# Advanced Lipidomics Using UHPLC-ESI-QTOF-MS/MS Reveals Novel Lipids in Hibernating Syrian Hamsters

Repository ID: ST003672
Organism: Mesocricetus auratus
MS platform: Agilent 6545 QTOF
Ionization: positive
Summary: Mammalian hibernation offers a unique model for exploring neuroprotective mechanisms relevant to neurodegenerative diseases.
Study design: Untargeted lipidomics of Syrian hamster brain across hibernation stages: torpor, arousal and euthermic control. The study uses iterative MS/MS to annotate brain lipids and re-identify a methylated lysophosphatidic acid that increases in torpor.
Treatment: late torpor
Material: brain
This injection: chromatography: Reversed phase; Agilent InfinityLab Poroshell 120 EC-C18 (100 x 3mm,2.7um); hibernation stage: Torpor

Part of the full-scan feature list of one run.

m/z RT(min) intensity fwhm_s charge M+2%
447.346 11.82 2.7e3 33 1 -
494.566 11.82 2.3e3 21 - -
658.510 11.82 2.0e3 411 - -
425.367 11.82 1.5e3 109 - -
649.516 11.84 2.5e3 4 - -
708.507 11.84 2.3e3 5 - -
571.540 11.84 1.7e3 4 - -
833.610 11.84 1.4e3 4 - -
685.581 11.84 1.3e3 4 - -
843.668 11.84 1.3e3 6 - -
688.520 11.84 1.3e3 415 - -
854.718 11.86 2.9e3 4 1 -
714.587 11.86 1.8e3 38 - -
659.406 11.86 1.8e3 6 - -
699.552 11.86 1.4e3 8 - -
564.430 11.86 1.3e3 24 - -
629.583 11.86 1.2e3 8 - -
601.474 11.86 1.2e3 100 - -
779.655 11.86 8.3e2 6 - -
609.556 11.86 8.0e2 7 - -
870.641 11.87 3.5e3 5 1 -
771.643 11.87 3.0e3 13 - -
863.707 11.87 2.8e3 7 1 -
591.495 11.87 2.7e3 4 - -
920.639 11.87 2.3e3 12 - -
713.570 11.87 2.0e3 12 - -
712.606 11.87 1.7e3 15 - -
743.616 11.87 1.7e3 41 - -
700.569 11.87 1.4e3 32 - -
977.921 11.87 1.3e3 13 - -
840.707 11.87 1.3e3 6 - -
1012.664 11.87 1.1e3 5 - -
907.620 11.89 3.3e3 5 1 -
933.637 11.89 2.7e3 5 - -
739.621 11.89 2.5e3 20 1 -
906.621 11.89 2.1e3 5 - -
796.619 11.89 2.1e3 6 - -
880.601 11.89 1.9e3 5 - -
644.494 11.89 1.8e3 417 - -
654.599 11.89 1.7e3 17 - -
952.642 11.89 1.4e3 6 - -
699.597 11.89 1.1e3 41 - -
701.571 11.89 1.0e3 15 - -
509.497 11.89 9.3e2 27 - -
531.408 11.91 2.8e3 25 - -
523.510 11.91 2.8e3 12 1 -
636.640 11.91 2.3e3 6 - -
641.507 11.91 2.0e3 12 - -
823.513 11.91 1.5e3 19 - -
595.537 11.91 1.4e3 8 - -
396.309 11.91 1.2e3 11 - -
642.513 11.92 1.4e3 21 - -
544.454 11.92 1.2e3 23 - -
613.512 11.92 9.9e2 21 - -
831.681 11.94 3.4e3 6 - -
766.655 11.94 3.3e3 4 - -
602.586 11.94 3.0e3 8 - -
648.624 11.94 2.8e3 8 - -
688.590 11.94 2.4e3 8 - -
773.538 11.94 2.0e3 22 - -
826.569 11.94 1.8e3 7 - -
855.651 11.94 1.6e3 5 - -
591.463 11.94 1.5e3 29 - -
655.601 11.94 1.2e3 17 - -
517.420 11.94 1.2e3 49 - -
525.498 11.94 1.2e3 33 - -
772.641 11.94 1.1e3 5 - -
725.523 11.94 1.1e3 9 - -
495.481 11.94 1.1e3 32 - -
917.663 11.96 3.2e3 4 - -
767.652 11.96 2.8e3 17 - -
625.605 11.96 2.4e3 4 - -
566.558 11.96 1.5e3 4 - -
534.442 11.96 1.5e3 35 - -
725.604 11.96 1.3e3 44 - -
672.526 11.96 1.2e3 210 - -
759.523 11.96 1.1e3 18 - -
812.615 11.97 3.4e3 6 - -
882.617 11.97 3.2e3 4 - -
932.675 11.97 2.8e3 5 - -
579.581 11.97 2.3e3 8 1 -
585.479 11.97 1.4e3 63 - -
100.076 11.97 1.4e3 71 - -
128.126 11.97 1.2e3 19 - -
169.966 11.97 1.0e3 125 - -
609.557 11.97 1.0e3 9 - -
429.289 11.99 3.4e3 14 - -
628.601 11.99 2.8e3 4 - -
628.551 11.99 2.8e3 5 - -
583.564 11.99 1.8e3 13 - -
740.638 11.99 1.8e3 12 - -
571.431 11.99 1.4e3 37 - -
695.632 11.99 1.4e3 33 - -
682.627 11.99 1.3e3 29 1 -
711.590 11.99 1.2e3 22 - -
727.620 11.99 1.2e3 21 - -
711.629 11.99 1.0e3 5 - -
726.617 11.99 9.6e2 17 - -
669.578 12.01 2.9e3 9 - -
894.618 12.01 2.9e3 5 - -
